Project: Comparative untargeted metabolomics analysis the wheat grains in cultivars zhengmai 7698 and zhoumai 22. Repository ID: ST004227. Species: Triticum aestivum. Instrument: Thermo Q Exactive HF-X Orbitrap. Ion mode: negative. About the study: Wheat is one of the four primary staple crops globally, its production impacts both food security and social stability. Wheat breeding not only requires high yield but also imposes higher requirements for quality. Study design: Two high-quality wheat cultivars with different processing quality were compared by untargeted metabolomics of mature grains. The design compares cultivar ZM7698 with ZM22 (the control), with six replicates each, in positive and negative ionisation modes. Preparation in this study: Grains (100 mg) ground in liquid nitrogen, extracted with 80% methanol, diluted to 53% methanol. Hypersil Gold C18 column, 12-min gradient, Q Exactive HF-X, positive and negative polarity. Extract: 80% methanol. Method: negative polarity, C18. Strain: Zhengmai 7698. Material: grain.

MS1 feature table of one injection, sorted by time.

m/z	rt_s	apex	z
234.9833	336	2.2e6	-
203.1284	336	2.1e6	-
125.0597	336	2.0e6	-
685.2161	336	2.0e6	-
213.1128	336	1.9e6	-
981.2647	336	1.4e6	-
164.0835	336	1.4e6	-
1155.3953	336	1.4e6	-
771.2509	336	1.4e6	-
311.0666	336	1.3e6	-
1273.3820	336	1.3e6	-
457.0702	336	1.3e6	-
159.0060	336	1.2e6	-
214.1082	336	1.1e6	-
959.2836	336	6.4e6	1
257.0045	336	4.9e6	-
787.2830	336	3.9e6	1
280.9525	336	2.4e6	-
181.0140	336	2.2e6	-
313.0313	336	1.6e6	-
657.2191	336	1.4e6	-
623.1624	336	1.2e6	-
553.3236	337	7.4e6	1
417.1192	337	4.5e6	1
174.9976	337	3.7e6	-
403.1401	337	2.7e6	-
207.0658	337	1.6e6	-
204.0662	337	1.6e6	-
269.1396	337	1.2e6	-
431.1348	337	1.2e6	-
159.0655	337	6.2e6	-
469.1698	337	4.1e6	-
255.0259	337	3.8e6	-
405.2497	337	3.5e6	-
741.2412	337	2.3e6	-
335.1714	337	1.8e6	-
597.1984	337	1.8e6	-
383.1135	337	1.7e6	-
1327.3913	337	1.6e6	-
392.1718	337	1.3e6	-
493.2294	337	1.3e6	-
427.2469	337	1.2e6	-
199.0970	337	1.2e6	-
627.2081	337	1.2e6	-
283.1186	338	3.1e6	-
329.1233	338	2.3e6	-
302.9851	338	2.3e6	-
517.1386	338	1.8e6	-
405.1381	338	1.3e6	-
215.0921	338	2.3e6	-
175.1121	338	2.0e6	-
175.0969	338	1.8e6	-
317.1607	338	1.4e6	-
261.0379	338	1.3e6	-
273.1345	338	1.2e6	-
643.2399	338	1.2e6	-
253.0302	338	1.2e6	-
467.1536	339	5.6e6	1
188.9972	339	5.2e6	-
441.1171	339	4.5e6	1
435.2603	339	4.2e6	1
236.9791	339	3.8e6	-
177.0550	339	3.8e6	-
371.1347	339	3.3e6	-
169.0072	339	3.0e6	-
162.0314	339	1.6e6	-
181.0863	339	1.5e6	-
329.1395	339	1.5e6	-
153.0548	339	1.3e6	-
333.0986	339	1.2e6	-
245.0242	339	1.2e6	-
147.0442	340	6.0e6	-
274.9952	340	5.3e6	-
195.0631	340	4.4e6	-
371.1137	340	3.0e6	-
353.1031	340	2.5e6	-
343.0822	340	2.2e6	-
311.1177	340	2.2e6	-
319.1398	340	2.0e6	-
441.1765	340	1.7e6	-
421.1484	340	1.7e6	-
435.1875	340	1.4e6	-
697.3658	340	1.3e6	-
345.0376	340	1.3e6	-
259.1187	340	1.2e6	-
485.1665	340	1.1e6	-
625.1932	340	1.0e6	-
327.1239	340	4.3e6	-
579.3392	340	3.2e6	1
198.9819	340	2.2e6	-
407.2657	340	2.1e6	-
403.2339	340	1.9e6	-
271.0613	340	1.6e6	-
439.1015	340	1.5e6	-
251.0963	340	1.3e6	-
375.1272	341	8.2e6	1
405.1768	341	6.2e6	1
199.0582	341	4.1e6	-
433.2087	341	3.8e6	-
551.3079	341	3.3e6	1
495.2452	341	3.0e6	-
157.0862	341	1.8e6	-
427.1590	341	1.7e6	-
443.1149	341	1.6e6	-
623.3293	341	1.4e6	-
545.2245	341	1.2e6	-
311.0927	341	1.2e6	-
265.0719	341	4.5e6	-
349.0114	341	4.4e6	-
175.0394	341	2.6e6	-
603.3007	341	2.5e6	-
165.0549	341	2.3e6	-
333.0593	341	1.9e6	-
287.0539	341	1.9e6	-
583.3340	341	1.4e6	-
306.0767	341	1.3e6	-
160.0396	341	1.0e6	-
217.1078	342	6.3e6	-
137.0962	342	3.9e6	-
433.1330	342	3.5e6	-
239.0899	342	2.0e6	-
641.2248	342	1.7e6	-
355.0413	342	1.5e6	-
317.1970	342	1.3e6	-
597.2397	342	1.3e6	-
499.1824	342	1.3e6	-
349.1506	342	1.2e6	-
595.1819	342	1.2e6	-
155.0115	342	1.2e6	-
139.0754	343	6.7e6	-
429.1768	343	3.2e6	-
273.0353	343	2.7e6	-
475.2186	343	2.4e6	-
483.1450	343	2.0e6	-
361.2235	343	1.9e6	-
695.3507	343	1.5e6	-
251.0538	343	1.5e6	-
246.9833	343	1.5e6	-
543.2086	343	1.3e6	-
451.1819	343	1.2e6	-
319.2127	343	1.1e6	-
133.0284	343	1.1e6	-
144.0445	343	5.7e6	-
128.9955	343	2.7e6	-
121.0647	343	2.5e6	-
547.2764	343	1.8e6	-
453.0804	343	1.7e6	-
331.0785	343	1.4e6	-
178.0265	343	1.1e6	-
151.1119	344	8.3e6	-
154.9916	344	6.6e6	-
135.0805	344	5.3e6	-
301.0106	344	4.8e6	-
207.0046	344	3.4e6	-
303.0269	344	2.8e6	-
363.0270	344	2.5e6	-
299.1500	344	2.1e6	-
273.0770	344	1.5e6	-
205.0286	344	1.4e6	-
358.2235	344	1.2e6	-
377.0439	344	1.1e6	-
308.1203	344	1.0e6	-
359.2078	344	4.5e6	-
193.0866	344	4.3e6	-
135.0053	344	2.1e6	-
179.0118	344	2.1e6	-
227.0129	344	2.1e6	-
271.1552	344	1.9e6	-
191.0127	344	1.8e6	-
119.0491	344	1.5e6	-
280.9525	344	1.4e6	-
327.0877	344	1.1e6	-
207.0295	345	5.9e6	-
223.0609	345	5.6e6	-
309.1321	345	5.1e6	-
241.1080	345	3.0e6	-
437.2030	345	2.4e6	-
415.1974	345	2.0e6	-
147.0053	345	1.9e6	-
191.0346	345	1.9e6	-
137.0009	345	1.5e6	-
251.1289	345	1.3e6	-
178.9920	346	4.7e6	-
279.0911	346	3.5e6	-
549.2921	346	3.2e6	-
371.0775	346	2.9e6	-
577.3235	346	2.4e6	-
621.2192	346	1.9e6	-
695.4022	346	1.8e6	-
231.1236	346	1.6e6	-
226.0064	346	1.4e6	-
241.1443	346	1.2e6	-
182.9869	346	6.0e6	-
171.0655	346	5.3e6	-
127.0754	346	2.5e6	-
261.0355	346	1.6e6	-
325.1082	347	3.2e6	-
331.1186	347	2.2e6	-
1272.2159	347	1.8e6	-
319.1398	347	1.6e6	-
